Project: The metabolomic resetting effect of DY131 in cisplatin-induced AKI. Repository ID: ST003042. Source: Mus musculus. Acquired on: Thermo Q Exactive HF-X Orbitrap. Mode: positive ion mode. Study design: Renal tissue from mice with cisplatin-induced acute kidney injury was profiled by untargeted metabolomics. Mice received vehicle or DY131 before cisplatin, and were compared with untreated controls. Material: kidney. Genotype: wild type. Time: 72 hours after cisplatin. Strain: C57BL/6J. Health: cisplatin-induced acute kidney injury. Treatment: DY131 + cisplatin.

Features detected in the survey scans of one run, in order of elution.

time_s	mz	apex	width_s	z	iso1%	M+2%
34	133.1	2.7e5	4	-	-	-
34	329.2	1.7e5	4	-	-	-
34	506.5	1.6e5	5	-	-	-
34	547.5	1.5e5	4	-	-	-
34	178.1	1.4e5	5	-	-	-
34	149.1	1.3e5	4	-	-	-
34	209.2	1.1e5	5	-	-	-
34	592.5	1.1e5	4	-	-	-
34	159.1	1.0e5	5	-	-	-
34	420.3	1.0e5	5	-	-	-
34	158.1	1.0e5	5	-	-	-
34	468.4	9.9e4	6	-	-	-
34	189.1	9.8e4	3	-	-	-
34	163.1	4.6e4	5	-	-	-
35	403.2	3.5e5	3	-	-	-
35	109.1	2.3e5	5	-	-	-
35	373.1	2.0e5	5	-	-	-
35	156.1	1.7e5	4	-	-	-
35	163.9	1.4e5	5	-	-	-
35	492.4	1.4e5	5	-	-	-
35	142.1	1.3e5	4	-	-	-
35	434.3	1.2e5	4	-	-	-
35	421.3	9.9e4	4	-	-	-
35	170.1	9.5e4	3	-	-	-
35	273.2	9.1e4	4	-	-	-
35	173.1	9.0e4	5	-	-	-
35	233.2	4.3e4	4	-	-	-
36	207.2	8.7e4	3	-	-	-
36	210.2	6.4e4	35	-	-	-
37	411.3	2.4e5	6	-	-	-
38	858.6	3.5e5	5	-	-	-
38	191.1	3.4e5	5	-	-	-
38	627.5	2.4e5	13	-	-	-
39	86.1	1.3e5	17	-	-	-
39	75.7	9.9e4	8	-	-	-
40	752.6	3.9e5	8	-	-	-
40	625.5	2.6e5	6	-	-	-
42	747.6	3.0e5	11	-	-	-
42	171.1	1.7e5	38	-	-	-
43	74.1	1.5e5	4	-	-	-
